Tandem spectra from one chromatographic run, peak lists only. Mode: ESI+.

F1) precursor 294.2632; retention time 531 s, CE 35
248.9867 100

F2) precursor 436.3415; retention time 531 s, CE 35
390.9427 31
392.0739 100
419.0102 9

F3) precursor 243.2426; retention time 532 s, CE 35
142.0969 5
153.0528 6
171.9386 7
182.9230 6
197.1135 12
198.1911 100
199.1789 7
201.2193 22
202.0095 17
206.9803 13
212.7847 8
215.1185 5
225.1560 86
226.2594 9
234.7544 5

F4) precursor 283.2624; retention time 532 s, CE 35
88.9812 21
94.9456 17
96.9895 10
107.0560 6
108.8974 13
110.9216 7
121.0323 14
123.0770 6
133.0407 46
135.1195 17
149.0080 14
165.1473 6
177.0988 41
184.9995 8
195.1221 13
213.1075 7
237.1058 9
239.1299 9
247.1885 33
265.1743 100
267.0459 11
268.1227 6

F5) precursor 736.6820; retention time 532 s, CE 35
582.8967 100

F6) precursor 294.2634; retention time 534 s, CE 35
249.1009 100

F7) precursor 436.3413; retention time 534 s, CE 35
260.9214 5
390.8399 14
392.2089 100
419.0387 8

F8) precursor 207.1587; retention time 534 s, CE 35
88.9263 23
131.0816 12
132.9611 51
145.0003 36
151.0257 100
161.1453 5
176.1906 4
179.0860 5
189.0950 22

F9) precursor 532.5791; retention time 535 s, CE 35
263.0500 29
280.3420 85
296.8374 30
311.0931 59
370.0874 79
416.1060 32
435.8319 79
473.1542 62
486.1004 49
487.1222 100
504.4089 60
512.7159 35
513.8509 40
514.6265 50

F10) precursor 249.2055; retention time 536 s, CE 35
114.9779 33
116.9812 11
172.9642 100
175.0034 6
203.0210 17
231.0531 19

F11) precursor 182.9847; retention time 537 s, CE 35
141.9016 100
164.9834 5

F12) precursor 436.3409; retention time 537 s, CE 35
391.3882 43
392.0660 100
419.7651 6

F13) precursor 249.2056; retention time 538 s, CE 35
114.8374 34
116.9376 11
172.9860 100
174.9997 9
203.0266 22
221.1084 5
231.0694 15

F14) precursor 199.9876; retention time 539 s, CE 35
158.9106 100
182.1083 5

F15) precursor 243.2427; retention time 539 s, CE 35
94.9097 5
131.0388 5
157.0596 6
169.0871 11
171.1600 12
172.1323 13
183.1206 13
187.1698 10
196.9794 20
198.2323 100
199.1384 16
201.0287 13
202.0775 46
207.1966 18
215.0781 24
225.1398 58
226.7517 4
228.1550 12

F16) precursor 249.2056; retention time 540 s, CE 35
114.9511 36
116.9140 11
173.0314 100
175.0588 6
193.0446 4
202.9875 26
230.9467 12

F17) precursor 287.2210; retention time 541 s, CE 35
99.0326 5
106.9329 5
121.1262 7
163.0605 18
171.1976 8
174.9585 32
187.0033 12
189.1311 9
198.9789 14
202.0900 9
203.1846 88
217.1110 13
222.8850 22
224.9766 46
231.1340 13
240.7650 7
242.1793 7
246.0410 10
258.9628 24
269.2862 100
270.0625 7
270.8684 7

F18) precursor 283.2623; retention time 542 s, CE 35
88.9823 24
94.9113 9
96.8691 6
109.0169 6
123.0925 13
133.0980 52
135.0460 13
149.0387 10
151.0550 8
163.0473 6
177.0172 56
195.1937 12
213.1775 8
221.1448 9
223.2216 7
237.2219 8
241.1156 17
241.9588 6
247.2975 43
265.2497 100
267.0635 12
268.1561 6

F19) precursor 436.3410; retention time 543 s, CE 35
148.9470 6
391.1361 100

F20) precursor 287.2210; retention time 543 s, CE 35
124.9711 14
136.9801 6
147.0187 8
159.1101 10
174.9433 29
179.0163 6
189.0182 11
199.1359 9
201.0097 11
202.9820 89
212.9642 9
223.0246 22
225.0009 46
225.9801 6
229.0814 6
231.1091 17
241.1767 13
243.1230 7
246.0712 26
259.0154 20
269.2565 100
270.1755 18

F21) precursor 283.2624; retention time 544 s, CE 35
88.9769 29
95.0072 11
108.9908 13
120.8872 5
133.0219 46
135.0988 17
136.9880 7
163.1731 4
164.9967 8
177.1738 43
183.0538 5
195.0351 14
213.1474 11
236.9041 5
239.1373 8
241.2837 10
242.1851 12
247.1913 45
255.0162 7
265.1114 100
268.0575 7

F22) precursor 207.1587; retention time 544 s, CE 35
88.9885 25
131.1084 10
133.0076 68
145.0005 41
150.9968 100
176.0029 4
179.0944 4
189.1086 25

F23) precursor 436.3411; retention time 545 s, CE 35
149.1475 4
390.9209 100

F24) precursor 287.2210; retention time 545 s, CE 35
85.0349 9
124.9795 10
153.0644 8
160.8081 6
175.0249 10
186.7820 17
199.1317 28
200.9751 6
203.1134 56
222.9869 14
224.9580 24
227.8073 6
229.1898 6
241.0705 24
245.1516 9
246.0540 13
246.7548 6
259.2368 22
268.3058 78
269.2764 100
270.0664 9
272.0739 7

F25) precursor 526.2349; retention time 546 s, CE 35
187.0769 9
226.8873 38
275.0862 25
348.8100 17
376.0911 17
386.8795 38
393.1157 18
415.1592 17
463.1199 25
464.7306 15
466.8751 11
507.2703 18
508.2089 100
509.5237 14

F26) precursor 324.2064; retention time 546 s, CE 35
268.1617 44
269.1611 100

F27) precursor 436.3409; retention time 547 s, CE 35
149.0639 6
278.9374 4
390.3910 10
391.1148 100

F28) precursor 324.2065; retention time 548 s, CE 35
213.1258 4
268.1716 50
269.2039 100
307.0239 5

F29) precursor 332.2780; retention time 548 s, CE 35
141.1508 18
181.8330 14
204.2275 21
205.2268 19
213.2375 17
218.1160 31
228.2638 17
252.8535 16
255.7971 64
272.0790 17
273.1971 17
277.1779 48
284.1589 14
286.0824 57
288.0490 18
289.2115 25
290.8828 38
305.2734 18
309.0095 49
310.3691 13
314.2555 100
315.1985 23

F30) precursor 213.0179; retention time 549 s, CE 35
68.9633 7
87.9707 11
96.8983 4
120.9346 8
126.9749 5
134.8878 6
139.0029 4
145.0988 5
155.0641 5
171.9607 6
177.0116 16
183.9575 8
185.1046 8
194.0123 7
195.1402 100
201.0370 9

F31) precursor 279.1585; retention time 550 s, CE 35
86.8909 5
94.9401 7
148.8939 52
166.9610 8
181.2325 6
191.0863 12
204.1631 18
204.9220 100
220.2333 10
221.2673 20
223.0875 7
233.0835 35
234.9696 12
236.2704 7
238.0908 16
239.0699 7
243.2473 10
250.3054 7
251.0015 5
258.2493 15
261.2319 69
266.7005 7

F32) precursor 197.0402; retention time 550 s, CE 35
68.9616 4
95.0011 8
104.9694 74
109.0223 19
110.9441 8
112.9937 6
119.0163 32
124.9819 7
134.9222 17
137.0727 12
138.9859 11
140.8801 5
150.9099 39
153.0414 11
155.0460 14
155.9816 29
161.1643 22
169.1202 22
176.1698 11
178.9418 100

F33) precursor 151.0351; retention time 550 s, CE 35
109.8722 100
127.7918 4

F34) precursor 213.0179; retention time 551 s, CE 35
87.9365 6
131.0289 10
166.8241 100
169.0098 4
171.9706 20
177.1406 11
182.9932 7
185.1239 7
192.0849 13
195.1181 52
201.0261 9

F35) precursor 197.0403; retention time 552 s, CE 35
95.0049 8
104.8882 79
119.0222 42
123.0285 6
125.0222 6
136.9935 19
138.9571 9
141.0148 15
150.9299 48
153.0755 30
155.9709 18
161.1351 8
169.1139 36
175.0376 13
178.9557 100
183.9692 9
188.1291 13

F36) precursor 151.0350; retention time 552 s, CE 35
109.8483 100
127.8217 5

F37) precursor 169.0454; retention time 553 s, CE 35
127.9284 100
145.8431 6

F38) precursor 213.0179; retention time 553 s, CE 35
85.8654 6
88.0560 6
125.0518 4
139.0302 9
148.9718 4
152.9256 5
153.9089 10
154.9542 20
168.9524 11
171.0685 18
171.9577 35
177.1329 12
180.9363 5
183.0469 21
192.0570 22
195.0968 100
201.0884 7
204.1779 8

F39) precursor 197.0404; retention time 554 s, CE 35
93.0587 9
95.0359 17
97.0877 6
104.9391 81
118.9774 46
123.0843 10
133.0719 5
135.0234 11
137.0513 16
141.1202 16
151.0368 54
152.1039 9
153.0473 32
153.9476 6
154.9254 28
155.9074 19
169.0870 46
174.9711 10
177.2100 7
179.1193 100
180.9577 4

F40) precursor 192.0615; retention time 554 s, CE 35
107.8813 5
116.1255 5
118.8752 40
121.8525 4
135.0531 6
135.9242 14
141.0371 7
145.9342 17
149.9770 16
151.0105 39
156.1393 63
163.9727 81
168.2124 13
170.9914 100
171.8073 18
172.8990 11
173.9605 71
179.9259 54
183.1722 10

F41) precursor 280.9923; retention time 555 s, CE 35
128.1631 4
146.9805 6
164.9836 18
210.9745 5
222.8325 6
235.1748 22
237.1002 16
239.2514 16
239.8547 100
252.7377 4
263.0573 56
265.0924 27
269.2475 6
277.2465 4

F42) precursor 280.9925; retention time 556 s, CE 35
164.9594 5
221.9098 5
235.1540 7
239.1355 11
239.8148 100
245.1800 8
263.0895 10
264.9600 19

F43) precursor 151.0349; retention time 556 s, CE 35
109.8843 100

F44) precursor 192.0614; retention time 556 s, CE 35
84.9598 12
101.9965 10
109.0458 5
119.0274 66
134.9074 5
146.0729 23
148.0873 12
156.1818 100
160.1574 18
163.9922 54
165.0279 15
170.8555 49
174.0639 60
179.8828 99
189.0268 23

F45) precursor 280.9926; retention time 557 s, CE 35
165.0083 6
235.1657 18
237.0947 7
238.1563 5
239.2782 19
239.9132 100
253.0961 6
257.1238 6
260.2517 5
262.0668 5
263.1387 15
265.1076 18
271.0479 4

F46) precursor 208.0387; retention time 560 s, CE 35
113.0580 5
131.0745 26
132.1409 5
161.9912 20
164.1092 4
167.0034 100
179.8856 7
184.8957 20
187.0883 13
190.1103 13

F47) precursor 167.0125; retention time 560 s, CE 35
125.8756 100

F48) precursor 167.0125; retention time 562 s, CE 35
69.0029 8
103.1134 9
121.0054 38
122.0494 33
123.0505 53
130.8802 5
138.8956 74
143.0609 9
143.8540 100
145.0454 23
146.0579 75
149.0312 85

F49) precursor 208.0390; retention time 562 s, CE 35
113.0048 8
131.0401 78
132.1404 16
133.9310 4
135.0704 9
137.8554 9
149.1638 6
150.9369 12
151.9750 5
161.9596 28
164.0055 7
167.0011 100
187.0653 21
190.1679 25

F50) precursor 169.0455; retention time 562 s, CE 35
127.9011 100
145.9143 5

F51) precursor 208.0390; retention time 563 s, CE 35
131.1178 33
132.0638 7
149.0509 4
151.0169 9
162.0146 17
164.0866 6
166.9287 100
184.9340 11
186.8884 12
190.2138 5
190.9968 5
192.0846 5
195.9199 6

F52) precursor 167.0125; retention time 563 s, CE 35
125.9169 100

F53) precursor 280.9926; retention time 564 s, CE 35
237.0320 6
241.9902 100
265.1151 7

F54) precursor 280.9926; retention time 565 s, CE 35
237.1211 6
241.9679 100
259.8545 13
265.1025 7

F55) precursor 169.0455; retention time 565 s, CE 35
127.9308 100
145.8633 5

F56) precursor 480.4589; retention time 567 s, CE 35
195.1872 10
258.1553 14
313.2136 12
341.8999 14
348.9589 23
350.9647 21
367.0989 56
392.2962 18
407.1098 25
421.4786 12
424.1291 25
425.2496 13
434.1566 40
435.0480 100
435.6805 50
437.3048 22
450.5506 24
452.0870 28
452.8977 56
462.0701 14
470.5588 28
474.9165 18

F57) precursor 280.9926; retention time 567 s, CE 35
237.1301 6
242.0001 100
259.8302 13

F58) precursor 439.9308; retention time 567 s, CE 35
224.0611 11
323.0404 13
324.7341 60
325.9106 64
327.0139 73
343.7089 16
344.9203 13
352.9849 22
365.9142 21
371.2308 13
380.9228 16
393.7734 79
395.1254 34
398.8456 100
402.8613 10
411.3774 21
412.0891 31
413.2611 12
416.3767 14
418.9333 19
421.4914 17
422.2052 19

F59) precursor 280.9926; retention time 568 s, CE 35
177.0022 6
180.2227 9
237.0853 16
242.0548 100
247.2285 6
254.8876 8
265.2915 5
267.0182 4

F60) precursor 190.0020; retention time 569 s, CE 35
94.9506 14
99.8535 16
100.9564 19
115.0695 8
118.9865 11
128.0934 11
128.8324 16
129.9050 63
130.8440 45
132.8994 46
138.9717 12
142.9982 81
145.9927 17
147.1100 20
148.9379 48
156.9413 87
160.1046 15
161.0130 26
162.0242 15
165.9671 27
168.9999 86
178.0641 100

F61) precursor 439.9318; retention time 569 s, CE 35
223.8879 21
309.9627 25
321.9626 13
323.1318 12
323.9947 14
325.0920 40
326.0579 100
327.2031 33
342.8484 18
343.7393 14
344.6625 21
352.7705 11
365.1236 14
365.9484 12
393.4174 26
394.2152 68
395.1635 14
398.9652 75
411.1057 32
411.9881 61
421.3503 27
426.9893 19

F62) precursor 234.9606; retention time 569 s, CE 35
122.0627 7
144.9114 11
149.0036 8
178.9888 29
188.9468 100
191.0486 13
196.8283 5
205.0224 4
206.0917 7
207.0440 21
213.0706 7
217.0796 50
225.1112 6
229.2571 6

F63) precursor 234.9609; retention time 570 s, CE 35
99.9147 4
105.0420 11
122.0598 14
137.0437 8
179.1225 65
188.1512 25
189.0006 100
190.9253 25
193.0330 7
205.0474 5
206.9274 31
212.2331 10
213.8832 27
216.1714 30
217.1756 55
220.9962 6
223.0951 20
225.0775 10

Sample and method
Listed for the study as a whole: Petroselinum crispum, blank sample
MS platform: LTQ-FT (Thermo Fisher Scientific)
Sample: treatment: greenhouse grown, 15N labeled; tissue: shoot; cultivar: Paramount
Study: LC-MS analysis of parsley
